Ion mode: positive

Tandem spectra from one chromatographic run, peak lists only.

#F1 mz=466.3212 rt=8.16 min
113.1316 = 6, 119.0959 = 5, 133.0844 = 7, 154.9775 = 5, 189.1297 = 4, 237.1674 = 4, 240.1662 = 5, 243.1202 = 4, 243.1557 = 5, 244.8786 = 4, 284.8020 = 5, 329.6902 = 14, 332.9098 = 4, 371.2291 = 5, 382.7274 = 5, 412.1762 = 7, 425.1080 = 4, 451.3189 = 7, 459.2722 = 5, 466.3212 = 100

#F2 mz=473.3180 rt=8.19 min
95.0109 = 5, 243.0919 = 3, 249.0721 = 12, 250.0682 = 10, 296.9867 = 4, 302.8258 = 4, 305.0827 = 3, 305.1287 = 32, 306.1356 = 11, 347.1732 = 4, 357.1541 = 4, 360.1347 = 3, 360.7764 = 3, 361.1945 = 75, 362.1981 = 12, 417.2610 = 55, 418.2558 = 20, 470.3925 = 3, 471.3151 = 3, 471.3468 = 3, 473.3221 = 100

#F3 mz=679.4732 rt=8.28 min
89.0610 = 5, 171.0831 = 5, 173.9010 = 5, 175.0143 = 7, 184.8907 = 9, 185.8911 = 5, 225.1452 = 4, 282.1329 = 5, 283.1616 = 9, 345.9368 = 8, 346.9731 = 4, 361.2626 = 5, 363.2034 = 5, 386.7863 = 4, 423.3007 = 7, 441.0099 = 5, 443.3540 = 5, 481.2881 = 4, 483.3720 = 6, 489.2910 = 10, 551.3372 = 8, 560.7410 = 5, 563.1407 = 5, 595.4050 = 6, 637.3870 = 4, 637.4290 = 7, 677.4596 = 7, 679.4747 = 100

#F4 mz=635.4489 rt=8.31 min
125.1360 = 3, 137.0560 = 4, 139.0719 = 4, 155.1062 = 3, 171.0241 = 3, 173.0759 = 5, 206.9840 = 4, 284.8087 = 3, 294.2343 = 3, 307.1887 = 4, 335.8388 = 3, 349.2628 = 4, 441.3392 = 5, 461.3585 = 4, 477.3177 = 6, 533.3446 = 3, 598.2385 = 4, 610.8089 = 4, 615.4055 = 6, 625.2990 = 5, 629.9218 = 3, 632.0485 = 4, 633.3104 = 3, 633.4322 = 5, 635.4498 = 100

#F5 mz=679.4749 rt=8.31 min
90.9765 = 7, 161.1242 = 4, 171.0665 = 8, 198.1993 = 4, 199.0947 = 5, 229.1321 = 5, 245.0474 = 9, 251.2042 = 6, 284.8041 = 4, 321.1310 = 5, 338.8927 = 4, 376.4235 = 4, 407.0353 = 4, 442.7368 = 6, 464.6786 = 5, 537.0276 = 4, 561.4074 = 4, 679.4760 = 100

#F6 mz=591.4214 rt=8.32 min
207.1127 = 4, 225.0563 = 4, 254.8298 = 4, 256.8256 = 4, 287.1795 = 5, 310.3107 = 7, 402.7760 = 4, 405.3412 = 5, 452.4070 = 6, 528.1015 = 4, 528.1455 = 4, 555.0127 = 7, 589.2874 = 4, 589.4208 = 19, 591.4240 = 100

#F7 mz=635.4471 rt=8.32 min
138.9757 = 4, 173.9859 = 3, 195.1220 = 4, 284.8181 = 3, 287.1204 = 8, 365.2610 = 6, 411.0069 = 5, 462.8144 = 5, 485.5201 = 7, 525.9426 = 4, 575.3438 = 5, 615.4781 = 3, 632.4668 = 3, 633.1035 = 4, 633.4239 = 3, 633.4642 = 6, 633.5236 = 4, 635.4529 = 100

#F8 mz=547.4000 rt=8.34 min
127.0346 = 6, 165.0473 = 4, 181.0970 = 5, 182.0607 = 9, 211.0879 = 4, 221.1153 = 5, 255.9173 = 8, 284.8107 = 4, 286.9844 = 4, 293.1560 = 4, 320.1305 = 5, 395.7729 = 6, 451.1306 = 5, 529.2864 = 7, 545.4117 = 5, 547.3966 = 100

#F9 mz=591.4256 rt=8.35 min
98.1055 = 5, 107.9685 = 17, 120.0925 = 5, 123.0390 = 7, 155.0714 = 6, 175.1487 = 7, 208.9030 = 6, 239.0983 = 10, 263.1977 = 8, 311.3153 = 7, 323.0059 = 6, 324.8308 = 9, 339.1131 = 6, 349.1265 = 6, 385.7426 = 4, 403.3194 = 8, 407.2072 = 9, 421.2231 = 5, 451.3885 = 7, 465.9100 = 4, 500.4938 = 5, 534.4875 = 7, 544.8941 = 9, 566.7093 = 5, 589.2770 = 4, 589.4280 = 8, 589.4877 = 6, 591.4234 = 100

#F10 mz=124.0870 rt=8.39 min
83.0597 = 2, 124.0867 = 100

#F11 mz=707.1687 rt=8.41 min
87.0522 = 4, 98.0710 = 9, 125.0813 = 5, 190.9054 = 5, 197.0615 = 4, 217.1193 = 6, 223.0696 = 5, 225.0440 = 5, 258.8887 = 8, 260.0063 = 6, 266.9968 = 5, 286.0298 = 4, 299.0832 = 4, 309.2751 = 4, 351.3717 = 5, 355.0714 = 8, 356.9671 = 4, 363.0237 = 6, 371.1017 = 4, 375.0818 = 5, 381.8918 = 6, 411.3372 = 7, 433.0884 = 5, 434.1895 = 4, 459.3264 = 4, 500.2596 = 4, 536.9010 = 5, 561.8849 = 4, 592.0161 = 5, 646.6106 = 7, 662.9986 = 4, 664.4733 = 6, 665.1779 = 4, 679.4330 = 4, 705.4946 = 11, 707.1674 = 100

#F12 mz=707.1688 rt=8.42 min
102.0748 = 2, 107.9673 = 2, 192.0647 = 2, 225.0479 = 2, 225.0745 = 2, 227.0559 = 3, 284.8056 = 3, 289.0028 = 2, 300.0568 = 3, 303.0167 = 2, 337.1377 = 2, 355.0712 = 3, 359.0369 = 3, 360.0332 = 3, 371.0941 = 2, 372.1190 = 3, 373.0936 = 5, 373.1218 = 3, 374.0827 = 2, 375.0926 = 2, 379.2091 = 2, 383.0266 = 2, 384.7553 = 2, 395.3143 = 2, 429.0863 = 3, 431.0927 = 2, 445.1242 = 2, 446.1131 = 3, 447.1181 = 3, 476.9694 = 2, 521.1208 = 3, 541.0435 = 3, 611.1680 = 3, 620.1290 = 2, 689.0613 = 2, 707.1680 = 100

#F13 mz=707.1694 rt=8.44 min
149.0956 = 4, 159.0821 = 4, 208.9292 = 4, 223.0577 = 4, 226.0394 = 5, 228.0361 = 3, 253.1212 = 4, 267.9926 = 4, 268.9833 = 3, 271.9436 = 3, 281.1005 = 4, 285.0130 = 4, 287.0082 = 6, 302.8049 = 4, 325.9655 = 3, 329.1719 = 3, 331.9441 = 4, 333.4112 = 3, 355.0620 = 5, 357.0797 = 4, 361.0065 = 5, 371.0988 = 5, 372.1114 = 6, 384.7478 = 4, 389.7836 = 3, 430.0956 = 3, 446.1487 = 5, 495.2613 = 3, 495.8527 = 3, 555.4203 = 4, 612.6974 = 4, 644.0026 = 4, 672.4305 = 3, 685.4503 = 4, 688.5950 = 3, 707.1702 = 100

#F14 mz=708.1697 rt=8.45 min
195.0784 = 10, 209.0154 = 12, 223.0648 = 10, 241.8843 = 11, 283.0610 = 9, 317.0790 = 11, 336.1405 = 11, 360.0334 = 11, 361.0280 = 17, 369.0030 = 9, 369.8061 = 17, 427.3105 = 11, 521.4092 = 9, 579.9976 = 9, 684.2639 = 10, 687.4754 = 9, 690.6685 = 11, 695.7502 = 18, 705.5449 = 15, 706.5967 = 13, 708.1689 = 100

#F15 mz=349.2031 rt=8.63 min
83.0220 = 100, 190.8894 = 90, 243.1418 = 90, 344.8417 = 57, 345.7647 = 53

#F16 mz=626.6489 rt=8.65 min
185.9568 = 4, 189.0895 = 4, 190.8975 = 4, 205.9584 = 6, 208.9168 = 4, 227.9791 = 5, 248.9175 = 6, 250.9177 = 4, 252.8939 = 3, 269.9392 = 4, 287.9854 = 5, 289.9342 = 4, 290.9304 = 3, 311.9477 = 6, 329.9633 = 4, 331.9624 = 5, 333.9532 = 7, 342.7731 = 3, 373.9644 = 4, 393.9724 = 8, 414.9810 = 4, 416.9775 = 6, 456.9938 = 4, 475.9981 = 5, 476.9958 = 5, 478.9965 = 4, 497.0341 = 4, 539.9415 = 5, 541.0220 = 10, 559.0264 = 13, 560.0301 = 5, 622.0250 = 4, 623.0310 = 100, 623.0909 = 5, 624.0356 = 32, 625.0466 = 5

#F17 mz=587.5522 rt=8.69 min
82.9438 = 10, 90.9793 = 4, 178.9016 = 4, 197.0095 = 4, 209.9195 = 6, 227.9578 = 7, 235.2310 = 4, 247.0994 = 4, 248.8594 = 4, 252.8528 = 6, 266.8671 = 4, 317.2490 = 7, 317.9761 = 5, 323.1841 = 4, 344.8556 = 8, 382.9969 = 6, 400.7467 = 4, 419.1838 = 4, 424.3618 = 4, 425.3806 = 4, 444.7309 = 5, 450.7438 = 5, 506.6573 = 4, 545.2196 = 6, 559.1801 = 4, 568.1312 = 5, 569.4726 = 5, 584.3778 = 5, 585.0031 = 5, 585.4387 = 7, 585.6188 = 8, 586.0494 = 10, 587.5509 = 100

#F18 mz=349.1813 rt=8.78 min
90.0637 = 4, 174.0195 = 4, 184.8917 = 4, 187.0056 = 4, 303.8325 = 5, 319.1443 = 4, 347.1697 = 14, 349.1845 = 100

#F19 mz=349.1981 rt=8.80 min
109.1024 = 100, 124.0910 = 61, 164.9061 = 82, 290.1342 = 86

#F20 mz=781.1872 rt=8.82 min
80.9490 = 14, 171.1191 = 7, 190.9048 = 11, 217.1012 = 5, 224.1715 = 6, 246.8378 = 6, 273.1007 = 7, 293.0716 = 10, 300.0620 = 16, 313.1263 = 5, 325.1303 = 6, 345.1483 = 8, 360.0384 = 9, 361.0336 = 9, 371.1053 = 6, 384.7473 = 6, 430.0949 = 6, 433.1024 = 10, 442.2946 = 11, 443.0641 = 9, 443.1906 = 9, 444.5302 = 5, 445.7080 = 6, 446.1254 = 5, 448.1297 = 7, 488.4364 = 6, 536.3428 = 8, 584.7762 = 6, 612.0306 = 6, 612.7219 = 7, 614.0027 = 6, 706.2453 = 6, 724.2590 = 6, 778.2666 = 7, 781.1902 = 100

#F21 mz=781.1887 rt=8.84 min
80.9488 = 4, 121.1027 = 3, 216.0132 = 4, 217.0980 = 4, 253.9626 = 4, 281.0971 = 4, 283.0317 = 3, 284.8152 = 6, 286.9859 = 4, 287.0086 = 4, 298.0912 = 4, 299.0556 = 9, 300.0821 = 5, 308.9770 = 6, 316.9770 = 3, 337.1915 = 4, 355.0727 = 9, 356.0699 = 4, 357.0712 = 4, 360.0229 = 7, 361.0304 = 3, 371.0972 = 6, 375.0829 = 5, 379.1433 = 3, 394.7719 = 4, 401.7157 = 3, 430.0911 = 7, 447.0391 = 4, 504.0983 = 3, 505.0763 = 4, 505.1032 = 4, 565.6538 = 3, 611.9088 = 4, 697.0916 = 3, 777.5234 = 4, 781.1871 = 100

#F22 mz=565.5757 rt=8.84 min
184.8849 = 3, 236.9969 = 3, 245.8272 = 4, 281.2966 = 20, 282.2801 = 73, 283.2831 = 36, 284.2888 = 4, 299.3083 = 15, 309.3117 = 8, 309.3306 = 8, 310.3105 = 100, 310.8500 = 4, 311.3145 = 19, 327.3127 = 6, 327.3443 = 11, 328.3487 = 5, 329.3401 = 9, 344.7756 = 3, 375.1346 = 3, 401.0752 = 3, 422.7481 = 3, 441.2967 = 4, 464.0012 = 5, 507.3488 = 3, 521.9919 = 4, 547.5054 = 3

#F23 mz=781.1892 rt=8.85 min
99.0810 = 4, 169.0545 = 4, 184.9805 = 3, 186.8884 = 3, 193.0842 = 3, 197.0653 = 3, 223.0613 = 5, 225.0487 = 4, 239.0960 = 4, 274.1500 = 3, 283.2851 = 3, 285.0033 = 4, 297.2107 = 4, 299.0567 = 6, 303.8264 = 3, 309.1170 = 3, 355.0730 = 5, 356.0792 = 5, 357.0715 = 5, 361.0570 = 5, 371.0977 = 4, 372.1067 = 14, 373.0996 = 11, 413.3402 = 6, 415.9445 = 3, 416.0631 = 5, 422.2471 = 4, 445.0905 = 3, 447.1284 = 9, 478.9124 = 3, 732.7098 = 3, 738.5848 = 3, 743.1973 = 4, 761.7625 = 3, 764.9681 = 3, 781.1848 = 100

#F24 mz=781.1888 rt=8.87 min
117.0933 = 4, 155.0673 = 4, 169.0679 = 6, 190.9086 = 9, 217.0514 = 5, 221.1004 = 5, 223.0586 = 5, 225.0484 = 5, 266.0973 = 6, 267.1252 = 5, 283.1359 = 4, 287.0161 = 7, 291.1939 = 4, 302.8317 = 4, 337.2148 = 5, 338.2491 = 7, 340.9965 = 4, 342.7750 = 4, 347.2575 = 7, 355.0872 = 5, 359.0132 = 5, 372.1029 = 9, 414.1835 = 5, 419.2781 = 4, 443.6839 = 7, 446.1806 = 4, 447.1154 = 7, 471.0786 = 4, 517.2582 = 4, 517.9452 = 4, 548.6308 = 4, 570.7842 = 4, 643.0874 = 4, 736.6409 = 5, 739.0103 = 5, 781.1850 = 100

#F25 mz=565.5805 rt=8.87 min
127.1101 = 4, 184.8810 = 3, 209.0830 = 5, 216.0738 = 5, 241.0469 = 4, 254.2577 = 2, 281.2946 = 19, 282.2274 = 2, 282.2787 = 80, 282.9625 = 3, 283.1675 = 3, 283.2825 = 22, 298.8064 = 2, 299.3057 = 14, 300.3104 = 3, 309.3271 = 9, 310.3127 = 100, 311.3111 = 20, 312.3191 = 3, 327.3341 = 5, 327.3584 = 6, 328.3435 = 4, 396.9798 = 3, 401.2281 = 2, 411.0247 = 3, 432.7632 = 3, 463.1945 = 4, 563.3292 = 3, 563.5267 = 2

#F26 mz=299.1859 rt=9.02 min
131.0879 = 6, 184.9012 = 7, 199.9617 = 6, 212.1002 = 7, 216.1263 = 6, 236.1270 = 8, 237.2155 = 5, 242.8447 = 10, 253.1736 = 6, 283.1699 = 7, 299.1826 = 100

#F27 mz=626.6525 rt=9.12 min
125.0268 = 3, 149.9452 = 3, 186.9807 = 3, 190.9002 = 28, 191.9610 = 3, 228.9099 = 3, 231.0435 = 5, 248.9786 = 3, 250.9199 = 6, 267.9417 = 6, 268.9410 = 3, 270.9693 = 5, 287.9541 = 7, 289.9453 = 4, 309.9532 = 4, 311.9568 = 5, 331.9293 = 5, 360.9658 = 4, 371.9774 = 4, 377.1979 = 4, 393.9601 = 4, 394.9825 = 5, 402.9904 = 3, 412.9929 = 3, 414.9834 = 4, 456.9478 = 3, 457.0008 = 6, 475.9980 = 5, 477.9713 = 7, 541.0057 = 11, 559.0122 = 6, 622.9478 = 3, 623.0302 = 100, 623.1414 = 5, 624.0323 = 52, 625.0392 = 6

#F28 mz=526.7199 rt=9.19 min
90.9762 = 8, 155.0667 = 11, 174.0648 = 8, 179.1043 = 8, 188.0788 = 6, 188.9120 = 5, 189.0091 = 9, 190.9018 = 100, 191.9016 = 14, 192.8986 = 19, 208.9107 = 32, 231.9111 = 8, 251.0767 = 10, 261.1164 = 7, 281.1335 = 7, 282.8305 = 7, 322.3268 = 6, 357.1469 = 8, 387.2046 = 5, 389.1333 = 5, 461.0156 = 11, 491.2874 = 9, 507.1019 = 7

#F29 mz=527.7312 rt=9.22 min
80.9466 = 4, 90.9750 = 3, 162.9043 = 3, 188.9085 = 6, 190.9033 = 100, 190.9828 = 4, 191.9035 = 17, 192.9102 = 3, 208.9140 = 29, 209.0761 = 2, 209.9106 = 2, 221.0771 = 2, 223.1270 = 2, 279.0814 = 2, 295.1526 = 3, 336.8295 = 2, 357.1478 = 2, 358.8287 = 3, 359.0398 = 2, 360.1302 = 2, 363.2235 = 2, 365.8311 = 2, 375.2022 = 2, 386.8846 = 2, 386.9584 = 3, 459.2286 = 2, 508.3905 = 2, 524.9926 = 2, 525.2734 = 5

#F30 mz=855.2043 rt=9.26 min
123.0521 = 6, 125.1036 = 5, 175.0528 = 5, 182.8730 = 6, 223.0589 = 5, 266.0176 = 6, 288.0213 = 7, 299.0721 = 11, 316.9695 = 6, 345.3251 = 6, 350.9872 = 7, 351.2173 = 10, 355.0637 = 14, 356.0686 = 8, 360.0267 = 5, 371.1055 = 8, 372.0972 = 5, 373.1089 = 6, 374.0999 = 5, 417.0520 = 5, 430.0929 = 10, 451.2754 = 5, 458.7448 = 7, 521.1284 = 6, 528.6683 = 5, 537.8651 = 5, 564.0748 = 7, 640.8727 = 5, 688.7708 = 7, 690.4301 = 5, 730.0602 = 11, 766.4512 = 6, 812.5961 = 9, 816.2270 = 5, 853.2545 = 8, 855.2141 = 100

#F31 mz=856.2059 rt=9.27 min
82.9429 = 9, 90.9738 = 7, 149.0713 = 7, 151.0401 = 8, 154.9108 = 9, 162.9043 = 7, 190.8990 = 20, 225.0516 = 8, 299.0720 = 8, 299.2044 = 12, 316.2313 = 8, 342.7696 = 11, 355.1443 = 8, 356.0682 = 12, 371.0654 = 7, 371.1235 = 9, 373.1112 = 12, 391.1154 = 12, 420.0709 = 8, 448.1186 = 14, 456.0178 = 7, 507.2752 = 7, 518.7098 = 9, 520.1996 = 8, 530.9202 = 8, 581.1274 = 9, 604.2053 = 8, 604.5988 = 7, 685.5421 = 8, 723.4163 = 8, 724.5452 = 9, 754.0472 = 7, 817.4263 = 9, 853.2703 = 11, 854.1237 = 8, 856.2101 = 100

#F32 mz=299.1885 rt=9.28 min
177.1250 = 6, 184.8936 = 8, 200.0742 = 8, 200.1308 = 5, 212.0807 = 11, 220.0652 = 5, 255.1514 = 7, 283.1432 = 5, 283.1725 = 7, 284.0764 = 7, 297.1821 = 6, 299.1861 = 100

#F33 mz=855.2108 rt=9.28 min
183.0565 = 8, 190.9009 = 14, 207.1002 = 6, 223.0726 = 8, 239.1108 = 6, 240.1008 = 6, 268.9830 = 6, 278.9729 = 5, 282.9724 = 6, 283.0550 = 8, 285.0203 = 9, 287.0032 = 6, 299.0660 = 8, 301.0636 = 8, 303.0147 = 8, 325.1722 = 6, 352.9408 = 5, 355.0724 = 15, 356.0723 = 7, 357.0609 = 5, 359.0683 = 6, 362.0315 = 6, 371.0963 = 10, 372.1046 = 6, 399.1166 = 6, 407.8617 = 8, 429.0693 = 6, 446.1269 = 8, 471.7894 = 5, 481.9620 = 6, 524.7277 = 6, 617.6281 = 6, 625.3588 = 9, 687.3569 = 6, 688.6986 = 6, 855.2017 = 100

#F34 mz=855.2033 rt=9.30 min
149.0482 = 5, 205.1359 = 6, 217.1030 = 5, 299.0622 = 8, 300.0600 = 6, 301.0617 = 6, 309.0424 = 6, 315.2335 = 9, 323.2523 = 6, 348.7881 = 13, 348.9878 = 5, 350.7109 = 6, 352.2574 = 6, 355.0632 = 16, 357.0703 = 5, 360.0282 = 6, 372.0963 = 9, 374.0989 = 8, 388.0732 = 6, 417.0579 = 6, 424.1033 = 10, 427.3035 = 6, 427.8855 = 6, 446.1101 = 7, 473.1273 = 7, 491.2554 = 6, 504.1002 = 6, 520.6715 = 6, 520.8040 = 7, 549.2662 = 8, 638.7682 = 7, 712.0501 = 8, 838.5461 = 6, 846.0478 = 6, 852.2584 = 9, 855.2009 = 100

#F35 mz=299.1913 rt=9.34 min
129.9885 = 43, 133.0861 = 33, 169.1265 = 53, 176.0037 = 43, 184.8892 = 100, 206.9701 = 47, 231.0735 = 47, 242.1676 = 51, 283.1162 = 35, 297.1298 = 55, 297.2421 = 35

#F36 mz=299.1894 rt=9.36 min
133.0829 = 7, 191.9107 = 7, 226.9001 = 5, 231.9050 = 5, 233.9039 = 7, 253.1850 = 4, 272.2251 = 5, 299.1865 = 100

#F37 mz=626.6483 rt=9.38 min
166.0001 = 3, 190.9022 = 15, 212.9215 = 4, 228.9840 = 3, 243.9510 = 5, 244.9215 = 4, 245.9352 = 6, 246.9083 = 3, 247.9278 = 10, 248.0024 = 4, 267.9926 = 3, 269.9423 = 4, 274.9302 = 5, 287.9478 = 4, 290.9249 = 3, 291.9418 = 4, 311.9484 = 3, 312.9519 = 3, 331.9597 = 6, 332.9551 = 3, 333.9428 = 3, 351.9632 = 6, 413.9624 = 3, 413.9978 = 4, 477.0022 = 3, 478.0149 = 5, 478.9902 = 3, 541.0090 = 6, 558.0166 = 3, 559.0208 = 4, 603.0277 = 3, 622.0252 = 8, 623.0336 = 100, 624.0382 = 30, 625.0340 = 4, 625.0688 = 5

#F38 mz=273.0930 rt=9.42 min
107.9662 = 9, 121.0649 = 6, 134.9997 = 9, 147.0905 = 7, 153.1126 = 7, 157.0496 = 5, 160.0129 = 7, 183.0913 = 7, 189.1080 = 10, 195.9221 = 9, 205.1293 = 10, 211.8885 = 6, 215.1032 = 8, 216.9215 = 9, 217.1080 = 11, 231.1256 = 7, 235.1356 = 7, 249.0148 = 7, 249.9893 = 6, 254.1609 = 7, 254.2633 = 7, 255.1783 = 7, 257.1077 = 7, 271.1589 = 10, 271.1854 = 15, 273.0939 = 100

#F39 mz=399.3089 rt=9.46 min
80.9473 = 9, 95.0633 = 7, 115.9655 = 10, 123.0389 = 8, 148.0593 = 10, 163.0750 = 8, 177.9830 = 8, 179.9799 = 10, 184.8860 = 5, 190.8885 = 5, 240.9941 = 5, 245.9398 = 6, 287.9253 = 5, 352.1937 = 8, 353.1778 = 7, 367.9703 = 5, 380.1604 = 5, 397.1709 = 9, 399.3096 = 100

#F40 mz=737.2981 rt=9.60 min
90.9764 = 5, 112.0193 = 11, 146.9089 = 9, 173.0808 = 8, 176.9022 = 6, 209.0790 = 6, 239.0910 = 5, 253.1394 = 7, 254.8213 = 4, 283.2476 = 4, 309.1293 = 5, 323.1452 = 4, 325.1457 = 4, 343.2240 = 5, 373.1752 = 4, 395.0147 = 5, 447.1344 = 4, 457.2631 = 5, 459.3887 = 8, 524.6404 = 5, 526.2599 = 5, 547.2971 = 5, 561.2863 = 4, 569.0905 = 5, 569.3196 = 5, 569.3783 = 100, 569.4440 = 5, 570.3942 = 57, 571.3839 = 25, 574.7648 = 5, 583.6548 = 7, 589.4051 = 6, 694.9301 = 4, 716.2509 = 5, 734.9404 = 5, 737.3023 = 5
